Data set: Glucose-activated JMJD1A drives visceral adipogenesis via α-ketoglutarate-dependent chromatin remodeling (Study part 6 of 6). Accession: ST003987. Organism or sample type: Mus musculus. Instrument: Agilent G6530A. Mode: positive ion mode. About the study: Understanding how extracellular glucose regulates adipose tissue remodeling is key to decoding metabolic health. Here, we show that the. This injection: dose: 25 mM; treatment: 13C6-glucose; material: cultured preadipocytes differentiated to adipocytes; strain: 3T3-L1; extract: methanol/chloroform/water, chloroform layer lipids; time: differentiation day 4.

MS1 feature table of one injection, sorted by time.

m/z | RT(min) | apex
673.589 | 13.61 | 9.8e2
694.590 | 13.61 | 9.6e2
810.640 | 13.61 | 8.2e2
675.596 | 13.61 | 6.8e2
677.604 | 13.61 | 5.4e2
536.470 | 13.61 | 4.1e2
848.687 | 13.61 | 3.6e2
280.160 | 13.61 | 3.4e2
597.493 | 13.61 | 3.4e2
495.442 | 13.61 | 2.9e2
618.604 | 13.61 | 2.8e2
313.272 | 13.62 | 1.1e3
760.587 | 13.62 | 8.4e2
802.635 | 13.62 | 8.3e2
829.701 | 13.62 | 7.6e2
637.581 | 13.62 | 4.6e2
533.457 | 13.62 | 4.3e2
401.289 | 13.62 | 3.3e2
791.675 | 13.62 | 3.2e2
690.564 | 13.62 | 3.0e2
578.524 | 13.62 | 2.9e2
633.566 | 13.64 | 6.8e2
878.697 | 13.64 | 3.6e2
177.113 | 13.64 | 2.9e2
848.761 | 13.64 | 2.8e2
632.560 | 13.65 | 7.7e2
523.470 | 13.65 | 6.4e2
582.543 | 13.65 | 5.8e2
773.659 | 13.65 | 4.8e2
580.595 | 13.65 | 4.6e2
1359.916 | 13.65 | 3.0e2
282.276 | 13.65 | 2.8e2
522.460 | 13.66 | 9.3e2
581.548 | 13.66 | 8.7e2
643.591 | 13.66 | 8.0e2
651.630 | 13.66 | 4.4e2
653.554 | 13.66 | 4.4e2
219.175 | 13.66 | 3.9e2
692.657 | 13.66 | 3.6e2
1348.929 | 13.66 | 3.4e2
652.631 | 13.66 | 3.2e2
761.586 | 13.66 | 3.1e2
636.578 | 13.66 | 3.0e2
563.529 | 13.67 | 7.0e2
341.303 | 13.67 | 6.7e2
339.289 | 13.67 | 5.9e2
746.592 | 13.67 | 3.3e2
128.108 | 13.67 | 3.2e2
296.243 | 13.68 | 9.3e2
716.588 | 13.68 | 5.2e2
704.585 | 13.68 | 3.9e2
566.568 | 13.68 | 3.5e2
894.689 | 13.68 | 3.1e2
534.560 | 13.69 | 8.3e2
466.499 | 13.69 | 7.6e2
832.697 | 13.69 | 4.2e2
144.103 | 13.69 | 3.3e2
369.352 | 13.69 | 3.1e2
696.611 | 13.70 | 1.1e3
710.597 | 13.70 | 5.8e2
383.316 | 13.70 | 5.2e2
804.680 | 13.70 | 4.8e2
712.608 | 13.70 | 4.8e2
774.664 | 13.70 | 3.0e2
605.552 | 13.71 | 7.8e2
529.462 | 13.71 | 5.7e2
566.585 | 13.71 | 5.4e2
758.220 | 13.71 | 4.6e2
564.532 | 13.71 | 2.8e2
808.703 | 13.72 | 1.2e3
692.590 | 13.72 | 9.0e2
852.652 | 13.72 | 7.4e2
704.575 | 13.72 | 5.2e2
806.687 | 13.72 | 5.1e2
794.697 | 13.72 | 4.3e2
799.677 | 13.72 | 4.0e2
854.679 | 13.72 | 3.6e2
829.691 | 13.72 | 3.0e2
606.616 | 13.74 | 1.1e3
786.633 | 13.74 | 6.6e2
142.121 | 13.74 | 6.6e2
674.632 | 13.74 | 5.2e2
598.571 | 13.74 | 4.0e2
805.689 | 13.74 | 3.3e2
789.631 | 13.74 | 2.8e2
830.700 | 13.75 | 1.1e3
728.585 | 13.75 | 9.1e2
689.614 | 13.75 | 8.6e2
858.693 | 13.75 | 5.6e2
787.653 | 13.75 | 4.2e2
165.077 | 13.75 | 3.3e2
607.607 | 13.75 | 3.3e2
241.176 | 13.75 | 2.8e2
813.682 | 13.76 | 4.5e2
856.710 | 13.76 | 3.8e2
738.623 | 13.76 | 3.2e2
1399.957 | 13.77 | 6.6e2
695.610 | 13.77 | 6.3e2
722.627 | 13.77 | 5.2e2
788.643 | 13.77 | 4.7e2
737.623 | 13.77 | 2.9e2
480.517 | 13.77 | 2.8e2
130.159 | 13.78 | 1.2e3
704.583 | 13.78 | 8.2e2
367.372 | 13.78 | 3.2e2
621.627 | 13.79 | 7.6e2
782.685 | 13.79 | 5.2e2
843.732 | 13.79 | 4.8e2
797.685 | 13.79 | 4.7e2
647.584 | 13.79 | 4.5e2
796.704 | 13.79 | 4.4e2
754.597 | 13.79 | 4.3e2
536.477 | 13.79 | 3.9e2
612.551 | 13.79 | 3.6e2
858.704 | 13.79 | 3.2e2
806.696 | 13.79 | 3.0e2
636.627 | 13.80 | 1.2e3
846.702 | 13.80 | 9.3e2
563.500 | 13.80 | 6.8e2
800.686 | 13.80 | 4.5e2
816.688 | 13.80 | 4.3e2
640.559 | 13.80 | 4.2e2
843.722 | 13.80 | 4.2e2
698.602 | 13.80 | 3.5e2
155.107 | 13.80 | 3.2e2
362.340 | 13.80 | 3.0e2
280.163 | 13.80 | 2.9e2
599.501 | 13.81 | 9.2e2
448.290 | 13.81 | 4.4e2
597.487 | 13.81 | 3.0e2
219.175 | 13.81 | 2.8e2
252.190 | 13.82 | 7.1e2
600.504 | 13.82 | 5.2e2
775.680 | 13.82 | 4.2e2
237.183 | 13.82 | 3.7e2
793.688 | 13.82 | 3.6e2
590.522 | 13.82 | 3.3e2
420.234 | 13.82 | 3.0e2
730.599 | 13.83 | 1.2e3
675.607 | 13.83 | 8.5e2
834.722 | 13.83 | 6.8e2
710.623 | 13.83 | 6.6e2
822.720 | 13.83 | 5.6e2
297.243 | 13.83 | 3.8e2
924.012 | 13.83 | 3.3e2
241.173 | 13.83 | 3.3e2
1425.972 | 13.83 | 2.9e2
188.127 | 13.85 | 4.2e2
101.071 | 13.85 | 3.5e2
784.691 | 13.85 | 3.4e2
898.730 | 13.85 | 3.1e2
255.232 | 13.85 | 2.9e2
820.708 | 13.86 | 4.9e2
679.616 | 13.86 | 3.9e2
107.071 | 13.86 | 3.8e2
837.733 | 13.87 | 9.8e2
480.539 | 13.87 | 5.4e2
820.720 | 13.87 | 5.0e2
624.632 | 13.87 | 4.3e2
724.612 | 13.87 | 3.4e2
281.207 | 13.87 | 3.3e2
1401.971 | 13.88 | 1.2e3
252.187 | 13.88 | 8.0e2
819.707 | 13.88 | 4.8e2
594.624 | 13.88 | 4.7e2
624.640 | 13.88 | 4.5e2
595.632 | 13.88 | 3.8e2
524.471 | 13.88 | 3.1e2
801.692 | 13.89 | 9.0e2
830.670 | 13.89 | 5.6e2
183.086 | 13.89 | 4.0e2
448.453 | 13.89 | 3.5e2
813.706 | 13.89 | 3.1e2
701.616 | 13.89 | 2.9e2
565.557 | 13.90 | 3.5e2
202.144 | 13.90 | 3.4e2
640.548 | 13.90 | 3.1e2
249.203 | 13.90 | 2.8e2
1427.980 | 13.91 | 3.2e2
237.180 | 13.91 | 3.2e2
808.722 | 13.91 | 3.1e2
625.518 | 13.91 | 2.9e2
810.715 | 13.92 | 1.1e3
863.744 | 13.92 | 3.8e2
827.711 | 13.92 | 2.9e2
269.214 | 13.93 | 5.1e2
284.291 | 13.93 | 2.9e2
660.590 | 13.95 | 8.4e2
535.469 | 13.95 | 7.5e2
860.732 | 13.95 | 4.4e2
165.080 | 13.95 | 4.2e2
663.596 | 13.95 | 4.0e2
590.519 | 13.95 | 3.3e2
311.310 | 13.95 | 3.2e2
219.175 | 13.95 | 3.0e2
676.636 | 13.95 | 3.0e2
667.617 | 13.95 | 2.8e2
661.594 | 13.96 | 6.2e2
824.729 | 13.96 | 5.0e2
387.275 | 13.96 | 4.7e2
664.605 | 13.96 | 3.6e2
665.607 | 13.96 | 3.4e2
114.109 | 13.97 | 7.9e2
822.730 | 13.97 | 5.6e2
347.243 | 13.97 | 3.9e2
941.794 | 13.97 | 3.0e2
509.547 | 13.97 | 2.9e2
129.101 | 13.98 | 1.0e3
720.610 | 13.98 | 8.8e2
355.322 | 13.98 | 3.3e2
144.102 | 13.98 | 3.2e2
589.517 | 13.99 | 8.9e2
850.755 | 13.99 | 4.6e2
815.701 | 13.99 | 3.8e2
832.234 | 13.99 | 3.1e2
689.619 | 14.00 | 1.0e3
724.642 | 14.00 | 7.6e2
280.159 | 14.00 | 3.7e2
139.121 | 14.00 | 3.5e2
383.313 | 14.00 | 3.1e2
107.071 | 14.00 | 3.0e2
203.126 | 14.00 | 2.8e2
691.629 | 14.01 | 7.0e2
523.471 | 14.01 | 6.9e2
732.598 | 14.01 | 5.2e2
764.668 | 14.01 | 3.0e2
832.710 | 14.01 | 2.9e2
726.628 | 14.01 | 2.9e2
241.175 | 14.01 | 2.9e2
428.380 | 14.02 | 5.0e2
738.632 | 14.02 | 4.4e2
448.292 | 14.02 | 4.4e2
628.543 | 14.02 | 3.9e2
281.209 | 14.02 | 3.9e2
248.164 | 14.02 | 3.8e2
967.817 | 14.03 | 5.8e2
824.740 | 14.03 | 5.6e2
424.260 | 14.03 | 4.3e2
716.632 | 14.03 | 3.2e2
112.079 | 14.04 | 4.2e2
847.736 | 14.04 | 4.1e2
635.649 | 14.04 | 4.0e2
722.637 | 14.04 | 3.8e2
652.653 | 14.04 | 3.7e2
437.344 | 14.04 | 3.1e2
578.518 | 14.06 | 1.2e3
713.627 | 14.06 | 9.6e2
538.560 | 14.06 | 6.1e2
552.503 | 14.06 | 5.3e2
627.535 | 14.06 | 5.0e2
163.134 | 14.06 | 4.3e2
147.067 | 14.06 | 2.9e2
369.341 | 14.07 | 6.7e2
821.721 | 14.07 | 5.2e2
183.090 | 14.07 | 5.2e2
122.096 | 14.07 | 4.9e2
848.751 | 14.07 | 4.6e2
283.264 | 14.07 | 3.2e2
803.706 | 14.08 | 7.8e2
284.294 | 14.08 | 4.9e2
699.608 | 14.09 | 7.3e2
155.072 | 14.09 | 3.4e2
255.228 | 14.09 | 3.2e2
235.167 | 14.09 | 2.8e2
241.175 | 14.10 | 3.4e2
761.634 | 14.10 | 3.3e2
472.434 | 14.10 | 2.9e2
312.325 | 14.11 | 7.5e2
370.345 | 14.11 | 3.3e2
762.643 | 14.11 | 3.0e2
205.143 | 14.11 | 3.0e2
297.240 | 14.11 | 2.9e2
369.337 | 14.12 | 1.0e3
829.725 | 14.12 | 6.4e2
424.264 | 14.12 | 4.2e2
758.624 | 14.12 | 3.3e2
551.499 | 14.13 | 1.0e3
727.561 | 14.13 | 7.5e2
864.765 | 14.13 | 7.5e2
252.190 | 14.13 | 6.8e2
862.751 | 14.13 | 6.2e2
812.727 | 14.13 | 4.7e2
739.641 | 14.13 | 3.5e2
168.123 | 14.13 | 3.4e2
640.582 | 14.14 | 8.6e2
202.144 | 14.14 | 4.1e2
105.065 | 14.16 | 4.9e2
185.116 | 14.16 | 4.4e2
207.160 | 14.16 | 4.3e2
701.623 | 14.16 | 3.6e2
852.761 | 14.16 | 2.9e2
535.502 | 14.17 | 5.8e2
550.552 | 14.17 | 4.7e2
495.520 | 14.17 | 4.5e2
854.059 | 14.17 | 4.2e2
579.523 | 14.17 | 3.8e2
253.187 | 14.17 | 3.2e2
101.067 | 14.17 | 3.2e2
239.147 | 14.17 | 2.9e2
760.590 | 14.17 | 2.9e2
703.634 | 14.17 | 2.8e2
814.669 | 14.18 | 1.2e3
537.580 | 14.18 | 3.8e2
420.233 | 14.18 | 3.1e2
175.160 | 14.18 | 3.0e2
372.255 | 14.19 | 5.9e2
147.065 | 14.19 | 3.0e2
172.147 | 14.20 | 8.2e2
537.492 | 14.20 | 3.4e2
522.553 | 14.20 | 2.9e2
252.187 | 14.21 | 7.4e2
428.380 | 14.21 | 4.9e2
127.112 | 14.21 | 3.7e2
128.106 | 14.21 | 3.4e2
297.245 | 14.21 | 3.3e2
300.249 | 14.21 | 3.0e2
435.323 | 14.21 | 3.0e2
133.088 | 14.21 | 2.8e2
199.170 | 14.22 | 4.6e2
472.433 | 14.22 | 3.8e2
141.092 | 14.22 | 3.4e2
849.757 | 14.22 | 3.2e2
130.086 | 14.23 | 3.0e2
114.106 | 14.24 | 5.4e2
760.642 | 14.24 | 4.4e2
969.833 | 14.26 | 4.6e2
280.164 | 14.26 | 4.3e2
854.053 | 14.26 | 3.4e2
165.079 | 14.26 | 3.0e2
748.642 | 14.27 | 1.2e3
549.492 | 14.27 | 9.5e2
100.114 | 14.27 | 4.9e2
111.117 | 14.27 | 4.4e2
109.074 | 14.27 | 3.8e2
219.175 | 14.27 | 3.8e2
155.108 | 14.27 | 3.6e2
122.096 | 14.28 | 4.1e2
751.651 | 14.28 | 3.3e2
717.647 | 14.28 | 3.0e2
163.075 | 14.29 | 9.0e2
719.663 | 14.29 | 3.0e2
122.093 | 14.30 | 4.3e2
732.553 | 14.30 | 3.7e2
155.069 | 14.30 | 3.5e2
226.196 | 14.30 | 3.0e2
754.655 | 14.31 | 4.2e2
715.641 | 14.31 | 4.1e2
129.055 | 14.31 | 3.8e2
109.099 | 14.31 | 3.1e2
141.111 | 14.31 | 3.0e2
237.182 | 14.32 | 3.8e2
185.114 | 14.32 | 3.6e2
127.082 | 14.32 | 3.6e2
823.743 | 14.32 | 2.9e2
203.121 | 14.32 | 2.8e2
188.130 | 14.33 | 5.6e2
840.758 | 14.33 | 4.6e2
396.352 | 14.33 | 3.3e2
269.216 | 14.34 | 5.3e2
867.773 | 14.34 | 3.3e2
169.084 | 14.34 | 2.9e2
472.438 | 14.35 | 3.7e2
163.133 | 14.35 | 3.3e2
393.286 | 14.37 | 4.3e2
107.072 | 14.37 | 2.9e2
420.234 | 14.38 | 3.5e2
130.157 | 14.39 | 1.1e3
866.777 | 14.39 | 3.9e2
112.076 | 14.39 | 3.7e2
284.296 | 14.39 | 3.6e2
435.317 | 14.39 | 2.8e2
778.676 | 14.39 | 2.8e2
854.065 | 14.40 | 4.4e2
578.624 | 14.41 | 1.1e3
396.352 | 14.41 | 4.5e2
115.079 | 14.41 | 3.0e2
790.685 | 14.42 | 4.8e2
255.232 | 14.42 | 3.0e2
508.578 | 14.43 | 9.4e2
566.590 | 14.43 | 4.8e2
312.326 | 14.44 | 8.4e2
284.291 | 14.44 | 4.3e2
163.134 | 14.44 | 4.0e2
144.102 | 14.44 | 3.4e2
437.348 | 14.44 | 3.2e2
362.341 | 14.44 | 3.1e2
369.340 | 14.45 | 9.7e2
109.099 | 14.45 | 4.2e2
401.292 | 14.45 | 3.5e2
129.057 | 14.45 | 3.3e2
397.363 | 14.45 | 3.1e2
175.161 | 14.45 | 2.8e2
537.521 | 14.47 | 4.5e2
420.231 | 14.47 | 4.1e2
490.497 | 14.47 | 3.1e2
311.308 | 14.47 | 2.9e2
642.596 | 14.47 | 2.9e2
668.614 | 14.48 | 3.9e2
165.077 | 14.48 | 3.0e2
127.147 | 14.49 | 3.3e2
